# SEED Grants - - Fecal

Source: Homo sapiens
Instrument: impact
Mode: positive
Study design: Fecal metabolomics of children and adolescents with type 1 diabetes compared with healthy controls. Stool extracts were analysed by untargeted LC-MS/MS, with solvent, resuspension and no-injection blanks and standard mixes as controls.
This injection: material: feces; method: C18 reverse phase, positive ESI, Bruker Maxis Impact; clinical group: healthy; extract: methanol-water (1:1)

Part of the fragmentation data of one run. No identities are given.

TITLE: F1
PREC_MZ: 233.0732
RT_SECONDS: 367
peak_mz | I(rel)
---: | ---:
231.087 | 13
231.050 | 13
229.070 | 19
227.054 | 100
217.066 | 15
215.057 | 18
215.019 | 36
209.044 | 30
207.051 | 19
203.057 | 15
201.040 | 31
197.009 | 14
193.033 | 16
191.042 | 11
189.039 | 86
183.029 | 12
175.025 | 16
171.029 | 75
167.020 | 20
161.011 | 17
155.035 | 11
153.018 | 39
149.007 | 46
139.003 | 11
130.998 | 32
105.032 | 19
95.083 | 13
67.054 | 11
$$$$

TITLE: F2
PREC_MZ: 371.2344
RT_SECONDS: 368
peak_mz | I(rel)
---: | ---:
369.252 | 26
369.187 | 7
355.213 | 7
327.179 | 7
319.095 | 16
309.169 | 7
301.087 | 15
285.059 | 12
263.074 | 42
247.078 | 7
245.063 | 56
227.055 | 15
215.017 | 18
209.064 | 6
209.041 | 7
197.009 | 8
189.107 | 13
189.039 | 7
171.097 | 22
149.056 | 100
135.077 | 7
127.109 | 14
125.092 | 49
109.098 | 14
107.082 | 13
105.031 | 43
97.098 | 31
83.083 | 13
$$$$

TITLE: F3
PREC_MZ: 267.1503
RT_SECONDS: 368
peak_mz | I(rel)
---: | ---:
267.151 | 100
265.138 | 7
249.138 | 24
243.086 | 5
219.011 | 4
217.072 | 4
215.019 | 37
197.008 | 35
195.114 | 4
183.027 | 4
178.998 | 22
163.025 | 6
160.987 | 8
149.057 | 10
133.063 | 6
131.082 | 4
109.097 | 4
105.067 | 6
105.030 | 10
97.064 | 4
81.069 | 4
$$$$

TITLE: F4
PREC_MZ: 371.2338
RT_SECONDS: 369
peak_mz | I(rel)
---: | ---:
369.254 | 41
355.208 | 18
337.197 | 15
319.097 | 23
301.088 | 28
263.075 | 84
261.096 | 11
247.080 | 12
246.068 | 13
245.064 | 95
227.124 | 15
227.054 | 53
215.016 | 13
209.046 | 9
197.010 | 7
189.109 | 33
189.039 | 10
171.098 | 22
171.030 | 8
149.057 | 100
135.076 | 13
127.108 | 25
125.093 | 77
109.098 | 14
107.082 | 26
105.030 | 24
97.099 | 67
83.084 | 22
$$$$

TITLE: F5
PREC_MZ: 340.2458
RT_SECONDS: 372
peak_mz | I(rel)
---: | ---:
340.247 | 26
338.230 | 33
338.101 | 100
337.197 | 9
337.096 | 11
285.059 | 15
267.049 | 10
263.077 | 12
247.080 | 14
245.064 | 19
243.087 | 8
241.068 | 6
233.065 | 6
215.018 | 41
197.009 | 35
195.134 | 13
189.042 | 10
178.997 | 20
163.073 | 21
160.990 | 8
149.057 | 13
133.099 | 7
121.100 | 6
121.026 | 22
109.098 | 12
105.031 | 44
97.063 | 6
95.083 | 10
$$$$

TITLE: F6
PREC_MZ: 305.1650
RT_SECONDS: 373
peak_mz | I(rel)
---: | ---:
305.164 | 100
288.201 | 6
263.072 | 5
260.197 | 7
248.093 | 5
247.079 | 9
245.065 | 8
243.091 | 7
233.064 | 6
229.072 | 7
227.053 | 5
215.020 | 7
213.073 | 5
197.010 | 6
195.102 | 6
189.039 | 6
177.125 | 7
165.087 | 13
163.070 | 6
135.115 | 5
135.076 | 5
129.059 | 6
123.076 | 10
109.097 | 5
105.069 | 8
105.030 | 11
95.082 | 6
91.054 | 5
$$$$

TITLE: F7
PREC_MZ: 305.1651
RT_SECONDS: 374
peak_mz | I(rel)
---: | ---:
305.165 | 100
295.150 | 14
289.220 | 6
288.192 | 13
270.179 | 5
263.077 | 9
260.192 | 5
247.082 | 13
245.064 | 7
233.065 | 7
231.086 | 5
229.067 | 7
227.059 | 5
217.070 | 8
215.050 | 7
215.019 | 12
205.068 | 5
197.011 | 8
165.087 | 18
161.042 | 5
149.056 | 6
131.082 | 5
123.077 | 14
109.061 | 5
107.086 | 5
105.033 | 6
95.082 | 7
81.068 | 7
$$$$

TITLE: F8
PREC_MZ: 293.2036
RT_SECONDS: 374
peak_mz | I(rel)
---: | ---:
293.204 | 72
291.185 | 17
259.157 | 11
249.059 | 21
247.082 | 15
233.065 | 17
229.071 | 17
215.019 | 39
197.006 | 18
192.999 | 14
174.985 | 10
165.122 | 12
163.109 | 16
160.986 | 11
159.114 | 12
151.108 | 100
149.092 | 15
145.099 | 17
119.083 | 11
117.069 | 12
107.081 | 14
107.047 | 11
105.031 | 15
95.084 | 21
95.047 | 60
93.065 | 11
81.068 | 14
81.031 | 14
$$$$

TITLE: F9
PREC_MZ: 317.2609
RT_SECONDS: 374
peak_mz | I(rel)
---: | ---:
150.060 | 10
149.056 | 100
105.031 | 44
$$$$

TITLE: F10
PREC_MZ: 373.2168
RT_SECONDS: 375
peak_mz | I(rel)
---: | ---:
373.218 | 8
371.269 | 50
371.228 | 7
371.176 | 7
333.113 | 4
329.196 | 4
311.180 | 3
295.222 | 3
279.227 | 3
267.070 | 4
249.059 | 14
247.077 | 5
231.048 | 4
192.998 | 3
150.061 | 9
149.056 | 100
135.077 | 4
111.079 | 3
106.034 | 6
105.031 | 17
95.083 | 4
93.067 | 4
$$$$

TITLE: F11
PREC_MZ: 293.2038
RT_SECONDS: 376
peak_mz | I(rel)
---: | ---:
293.201 | 63
291.183 | 12
247.080 | 17
233.066 | 9
229.070 | 9
215.053 | 7
215.016 | 24
209.071 | 6
199.058 | 6
197.047 | 6
197.006 | 11
192.998 | 13
178.997 | 9
174.987 | 12
165.124 | 10
156.977 | 6
152.112 | 9
151.108 | 100
149.094 | 11
145.097 | 8
135.079 | 7
133.098 | 7
131.081 | 6
105.067 | 8
95.084 | 8
95.046 | 32
93.067 | 6
91.053 | 7
$$$$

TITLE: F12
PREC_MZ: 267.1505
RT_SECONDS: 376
peak_mz | I(rel)
---: | ---:
267.150 | 100
265.136 | 15
250.145 | 4
249.139 | 24
243.085 | 4
233.066 | 4
231.086 | 5
216.023 | 4
215.016 | 27
197.004 | 8
178.995 | 6
155.035 | 4
123.078 | 7
121.064 | 4
119.080 | 5
95.081 | 5
$$$$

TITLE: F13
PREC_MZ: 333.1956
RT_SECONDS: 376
peak_mz | I(rel)
---: | ---:
333.194 | 10
331.176 | 6
249.061 | 5
247.080 | 15
245.063 | 4
233.063 | 13
229.069 | 10
215.051 | 6
215.017 | 9
197.045 | 5
197.007 | 5
150.059 | 15
149.056 | 100
131.082 | 3
109.098 | 4
106.034 | 3
105.031 | 41
$$$$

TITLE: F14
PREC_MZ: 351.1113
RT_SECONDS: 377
peak_mz | I(rel)
---: | ---:
351.112 | 100
349.225 | 11
349.190 | 10
335.176 | 4
333.195 | 5
329.192 | 7
311.180 | 10
291.186 | 4
263.070 | 4
259.079 | 4
251.068 | 3
249.060 | 7
247.079 | 18
245.068 | 5
233.065 | 15
229.069 | 15
227.054 | 4
217.068 | 4
215.054 | 7
211.063 | 5
197.008 | 4
195.101 | 4
161.125 | 4
151.111 | 4
149.131 | 3
149.059 | 7
131.083 | 3
105.030 | 6
$$$$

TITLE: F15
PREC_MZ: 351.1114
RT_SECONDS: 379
peak_mz | I(rel)
---: | ---:
351.111 | 100
349.225 | 7
349.187 | 7
333.191 | 2
331.163 | 3
329.192 | 5
311.178 | 10
279.137 | 2
261.097 | 2
259.076 | 2
247.079 | 5
245.059 | 2
243.083 | 2
241.078 | 2
233.068 | 3
229.071 | 2
217.072 | 2
215.017 | 3
213.077 | 2
203.103 | 2
185.045 | 2
165.087 | 4
163.072 | 2
149.058 | 3
109.099 | 2
105.067 | 2
105.028 | 2
$$$$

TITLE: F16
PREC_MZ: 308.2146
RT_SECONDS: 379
peak_mz | I(rel)
---: | ---:
306.204 | 6
293.202 | 4
290.204 | 16
288.188 | 10
270.180 | 6
263.074 | 5
262.211 | 8
231.049 | 4
225.077 | 4
217.068 | 4
215.018 | 5
207.134 | 7
197.007 | 5
193.138 | 12
192.134 | 100
178.119 | 12
169.117 | 5
165.105 | 6
165.092 | 4
164.103 | 90
155.035 | 4
152.102 | 4
138.123 | 5
125.091 | 5
122.056 | 9
95.083 | 6
83.083 | 4
80.047 | 5
$$$$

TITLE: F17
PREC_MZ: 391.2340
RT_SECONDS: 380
peak_mz | I(rel)
---: | ---:
391.235 | 100
389.222 | 15
387.145 | 10
369.190 | 5
347.197 | 6
335.177 | 3
329.192 | 15
311.182 | 7
301.088 | 3
293.170 | 5
263.071 | 6
247.075 | 3
245.064 | 9
227.054 | 4
224.192 | 7
223.194 | 3
222.119 | 4
215.051 | 3
166.119 | 6
163.070 | 17
150.061 | 3
149.057 | 17
121.097 | 4
119.045 | 5
109.062 | 3
105.031 | 8
95.083 | 5
93.068 | 4
$$$$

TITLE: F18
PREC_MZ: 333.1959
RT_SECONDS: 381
peak_mz | I(rel)
---: | ---:
333.197 | 22
331.178 | 22
247.082 | 4
233.066 | 4
215.017 | 9
197.007 | 4
151.062 | 3
150.060 | 16
149.057 | 100
105.031 | 30
$$$$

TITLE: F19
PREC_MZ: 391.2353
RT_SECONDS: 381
peak_mz | I(rel)
---: | ---:
391.236 | 100
389.222 | 10
389.174 | 2
387.139 | 4
369.186 | 2
367.171 | 3
365.151 | 2
347.204 | 2
343.172 | 2
329.191 | 2
311.185 | 3
301.084 | 2
263.079 | 2
245.064 | 2
234.150 | 2
233.067 | 3
227.057 | 2
225.114 | 2
224.195 | 5
166.119 | 4
163.071 | 9
149.057 | 11
134.092 | 3
125.094 | 2
119.046 | 7
109.098 | 2
107.083 | 2
105.031 | 3
$$$$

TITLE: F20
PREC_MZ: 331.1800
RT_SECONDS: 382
peak_mz | I(rel)
---: | ---:
331.181 | 20
329.185 | 5
311.179 | 4
209.067 | 3
164.076 | 5
163.072 | 47
150.060 | 10
149.056 | 100
120.050 | 4
119.046 | 37
105.031 | 33
$$$$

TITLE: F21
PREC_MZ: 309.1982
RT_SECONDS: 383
peak_mz | I(rel)
---: | ---:
309.196 | 4
307.179 | 4
194.119 | 10
193.118 | 100
179.102 | 5
165.088 | 14
123.042 | 12
$$$$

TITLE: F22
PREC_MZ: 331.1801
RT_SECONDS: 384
peak_mz | I(rel)
---: | ---:
331.180 | 58
329.188 | 5
329.160 | 4
311.180 | 5
263.074 | 4
233.064 | 3
221.062 | 3
215.017 | 6
209.066 | 7
199.057 | 3
193.117 | 4
163.074 | 11
156.135 | 4
150.059 | 7
149.056 | 100
119.046 | 12
106.031 | 3
105.030 | 36
81.069 | 3
$$$$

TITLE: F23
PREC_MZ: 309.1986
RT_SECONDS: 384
peak_mz | I(rel)
---: | ---:
263.194 | 5
215.018 | 3
194.122 | 8
193.118 | 100
179.102 | 16
166.090 | 7
165.087 | 72
151.109 | 4
123.041 | 12
105.031 | 5
$$$$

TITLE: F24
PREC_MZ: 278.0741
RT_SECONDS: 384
peak_mz | I(rel)
---: | ---:
273.130 | 14
267.048 | 8
252.957 | 7
249.059 | 9
245.066 | 7
227.048 | 7
215.019 | 84
209.063 | 7
198.011 | 8
197.007 | 43
181.034 | 17
178.998 | 38
171.031 | 6
165.089 | 6
163.023 | 24
161.005 | 8
160.986 | 8
150.059 | 7
149.057 | 16
145.097 | 7
145.012 | 17
118.997 | 14
107.084 | 8
106.035 | 6
105.031 | 100
100.989 | 8
81.067 | 6
77.037 | 16
$$$$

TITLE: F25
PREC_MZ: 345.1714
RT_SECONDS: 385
peak_mz | I(rel)
---: | ---:
345.172 | 100
343.174 | 2
290.110 | 5
289.110 | 40
251.087 | 2
247.083 | 3
233.050 | 15
227.053 | 4
217.071 | 3
215.040 | 11
209.063 | 9
191.054 | 6
163.072 | 28
158.976 | 3
135.114 | 2
125.092 | 4
105.031 | 40
98.972 | 2
$$$$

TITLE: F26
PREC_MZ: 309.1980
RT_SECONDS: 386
peak_mz | I(rel)
---: | ---:
307.180 | 4
291.188 | 4
263.195 | 6
245.184 | 3
215.017 | 7
197.008 | 3
193.118 | 30
179.104 | 12
166.089 | 9
165.087 | 100
163.025 | 4
151.107 | 8
149.055 | 5
123.040 | 8
109.098 | 5
107.084 | 4
105.031 | 9
93.068 | 4
$$$$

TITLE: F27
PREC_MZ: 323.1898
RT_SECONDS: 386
peak_mz | I(rel)
---: | ---:
321.158 | 14
215.015 | 3
197.007 | 3
155.006 | 11
136.996 | 100
109.002 | 9
$$$$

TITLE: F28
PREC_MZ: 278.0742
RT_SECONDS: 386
peak_mz | I(rel)
---: | ---:
267.048 | 12
259.043 | 10
255.118 | 6
233.028 | 10
231.051 | 6
216.019 | 7
215.018 | 73
198.009 | 6
197.008 | 58
195.070 | 6
181.033 | 25
178.997 | 33
163.025 | 25
160.986 | 15
149.056 | 26
145.013 | 11
142.997 | 6
137.008 | 5
131.081 | 5
113.057 | 11
107.085 | 6
105.031 | 100
100.988 | 12
96.047 | 5
95.046 | 12
93.068 | 5
81.069 | 11
77.037 | 11
$$$$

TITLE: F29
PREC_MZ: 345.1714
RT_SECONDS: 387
peak_mz | I(rel)
---: | ---:
345.171 | 100
343.177 | 2
290.114 | 4
289.110 | 55
285.055 | 2
245.062 | 2
233.048 | 19
215.039 | 8
197.007 | 2
191.055 | 2
163.071 | 22
149.128 | 2
130.996 | 2
107.082 | 3
106.034 | 2
105.030 | 38
95.083 | 2
95.045 | 2
93.068 | 2
77.038 | 2
$$$$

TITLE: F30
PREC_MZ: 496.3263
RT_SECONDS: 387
peak_mz | I(rel)
---: | ---:
496.327 | 22
478.316 | 4
313.264 | 5
185.072 | 6
184.069 | 100
124.996 | 6
104.104 | 22
86.093 | 3
$$$$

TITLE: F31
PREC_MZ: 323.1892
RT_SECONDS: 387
peak_mz | I(rel)
---: | ---:
321.159 | 9
211.068 | 5
155.007 | 14
138.000 | 3
136.996 | 100
109.001 | 11
$$$$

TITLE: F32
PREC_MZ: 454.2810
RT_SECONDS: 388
peak_mz | I(rel)
---: | ---:
452.293 | 6
452.221 | 47
451.217 | 100
451.135 | 4
447.173 | 5
429.158 | 4
423.160 | 5
411.229 | 4
405.151 | 22
387.145 | 11
369.185 | 9
351.167 | 5
335.180 | 4
314.271 | 26
313.265 | 100
311.185 | 4
283.277 | 4
282.273 | 14
233.068 | 4
155.006 | 9
149.056 | 4
123.114 | 5
109.097 | 8
107.084 | 7
105.031 | 5
98.981 | 4
95.084 | 5
83.084 | 4
$$$$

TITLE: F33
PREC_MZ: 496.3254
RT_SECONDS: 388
peak_mz | I(rel)
---: | ---:
496.326 | 19
478.315 | 4
313.267 | 5
185.071 | 6
184.069 | 100
124.996 | 8
104.104 | 24
86.094 | 6
$$$$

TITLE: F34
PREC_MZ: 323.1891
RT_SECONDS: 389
peak_mz | I(rel)
---: | ---:
321.229 | 5
321.158 | 4
197.011 | 5
195.076 | 4
156.985 | 15
155.008 | 12
138.975 | 11
136.996 | 100
110.981 | 5
109.001 | 7
98.981 | 5
$$$$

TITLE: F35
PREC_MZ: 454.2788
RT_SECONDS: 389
peak_mz | I(rel)
---: | ---:
452.220 | 47
452.167 | 3
451.284 | 10
451.218 | 100
423.160 | 13
407.147 | 3
406.153 | 4
405.150 | 18
387.141 | 8
369.185 | 7
314.266 | 7
313.265 | 19
282.273 | 6
261.096 | 3
247.078 | 4
149.055 | 4
125.093 | 4
109.062 | 3
105.031 | 3
95.083 | 4
$$$$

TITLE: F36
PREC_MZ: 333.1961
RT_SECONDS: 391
peak_mz | I(rel)
---: | ---:
333.194 | 18
331.176 | 7
331.139 | 4
257.070 | 4
245.061 | 4
215.016 | 12
199.067 | 5
197.008 | 8
178.999 | 8
163.070 | 4
150.059 | 17
149.056 | 100
121.096 | 4
105.064 | 4
105.032 | 42
95.047 | 5
93.068 | 4
81.067 | 4
$$$$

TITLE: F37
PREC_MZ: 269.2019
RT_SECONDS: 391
peak_mz | I(rel)
---: | ---:
267.149 | 100
250.143 | 5
249.141 | 25
247.083 | 5
231.086 | 9
215.016 | 16
197.005 | 17
190.965 | 6
185.072 | 5
184.070 | 10
162.945 | 9
160.986 | 8
157.098 | 5
154.939 | 6
154.079 | 5
149.007 | 6
133.098 | 6
123.076 | 8
121.096 | 7
121.059 | 5
107.082 | 5
105.065 | 8
105.032 | 11
98.981 | 9
95.083 | 10
93.067 | 5
81.067 | 6
$$$$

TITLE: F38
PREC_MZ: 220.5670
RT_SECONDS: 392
peak_mz | I(rel)
---: | ---:
216.020 | 10
215.017 | 100
198.011 | 6
197.007 | 65
180.003 | 3
178.997 | 34
176.979 | 3
160.987 | 17
116.998 | 6
106.044 | 4
105.031 | 70
95.046 | 13
77.038 | 6
56.965 | 4
$$$$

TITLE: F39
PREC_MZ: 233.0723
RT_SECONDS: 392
peak_mz | I(rel)
---: | ---:
216.021 | 7
215.017 | 100
198.010 | 5
197.007 | 67
179.999 | 4
179.102 | 3
178.997 | 37
160.987 | 20
106.035 | 6
105.031 | 57
95.047 | 8
77.037 | 8
$$$$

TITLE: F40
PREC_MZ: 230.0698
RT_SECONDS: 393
peak_mz | I(rel)
---: | ---:
216.022 | 4
215.017 | 100
198.010 | 3
197.007 | 70
178.997 | 43
160.987 | 17
106.033 | 3
105.031 | 73
95.047 | 12
77.036 | 6
$$$$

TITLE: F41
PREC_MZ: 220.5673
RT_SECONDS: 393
peak_mz | I(rel)
---: | ---:
217.069 | 3
216.021 | 6
215.017 | 100
198.010 | 5
197.007 | 71
178.997 | 50
160.988 | 21
150.980 | 3
116.999 | 8
106.035 | 6
105.031 | 77
95.047 | 13
77.037 | 12
$$$$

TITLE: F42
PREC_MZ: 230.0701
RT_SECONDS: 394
peak_mz | I(rel)
---: | ---:
216.020 | 3
215.017 | 100
198.010 | 3
197.007 | 60
178.997 | 41
160.987 | 15
105.031 | 66
95.047 | 11
77.037 | 8
$$$$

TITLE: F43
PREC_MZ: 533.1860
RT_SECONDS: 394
peak_mz | I(rel)
---: | ---:
531.342 | 19
530.336 | 4
522.138 | 5
521.132 | 13
505.127 | 5
504.127 | 27
503.123 | 100
399.098 | 9
363.120 | 9
362.118 | 84
359.069 | 6
301.101 | 3
215.017 | 11
197.007 | 9
178.998 | 3
164.075 | 8
163.071 | 71
106.034 | 7
105.031 | 77
$$$$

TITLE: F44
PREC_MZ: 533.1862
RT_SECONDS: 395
peak_mz | I(rel)
---: | ---:
531.344 | 13
522.138 | 4
521.133 | 12
505.128 | 7
504.126 | 31
503.123 | 100
399.100 | 10
363.121 | 9
362.118 | 83
359.071 | 4
301.102 | 3
215.016 | 12
197.007 | 9
178.997 | 4
164.074 | 6
163.071 | 72
106.034 | 7
105.030 | 93
$$$$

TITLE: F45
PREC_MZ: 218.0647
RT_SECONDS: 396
peak_mz | I(rel)
---: | ---:
216.018 | 6
215.017 | 100
198.010 | 5
197.007 | 61
184.001 | 4
181.049 | 4
178.996 | 30
165.990 | 4
160.987 | 23
150.983 | 11
148.984 | 4
116.997 | 4
106.034 | 4
105.030 | 83
95.046 | 12
79.054 | 4
77.037 | 13
56.965 | 4
$$$$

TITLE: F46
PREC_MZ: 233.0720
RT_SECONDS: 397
peak_mz | I(rel)
---: | ---:
219.014 | 4
217.018 | 4
216.020 | 5
215.017 | 100
203.056 | 3
198.008 | 6
197.006 | 55
179.103 | 3
178.996 | 36
160.987 | 15
116.996 | 4
106.035 | 4
105.031 | 86
95.047 | 11
77.037 | 9
$$$$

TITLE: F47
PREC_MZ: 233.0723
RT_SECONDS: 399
peak_mz | I(rel)
---: | ---:
233.071 | 4
216.022 | 10
215.017 | 100
213.078 | 4
198.011 | 6
197.006 | 70
193.070 | 4
189.039 | 5
181.008 | 4
178.998 | 46
173.090 | 5
160.986 | 9
116.999 | 4
106.033 | 7
105.031 | 58
95.046 | 6
77.038 | 5
$$$$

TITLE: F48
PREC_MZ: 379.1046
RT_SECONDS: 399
peak_mz | I(rel)
---: | ---:
377.257 | 6
377.219 | 4
355.207 | 6
337.195 | 14
164.074 | 13
163.071 | 100
106.034 | 4
105.030 | 90
$$$$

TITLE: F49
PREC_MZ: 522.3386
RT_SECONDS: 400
peak_mz | I(rel)
---: | ---:
522.340 | 21
519.318 | 5
504.331 | 4
258.103 | 3
185.071 | 6
184.068 | 100
163.070 | 4
124.996 | 6
105.030 | 5
104.104 | 26
86.094 | 4
$$$$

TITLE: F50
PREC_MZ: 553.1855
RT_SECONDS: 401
peak_mz | I(rel)
---: | ---:
553.187 | 47
333.084 | 7
193.081 | 6
150.059 | 8
149.055 | 100
105.030 | 11
$$$$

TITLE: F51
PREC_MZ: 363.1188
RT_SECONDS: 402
peak_mz | I(rel)
---: | ---:
243.091 | 7
215.016 | 27
197.006 | 19
178.996 | 11
164.074 | 13
163.070 | 45
160.986 | 5
106.034 | 14
105.030 | 100
95.045 | 3
$$$$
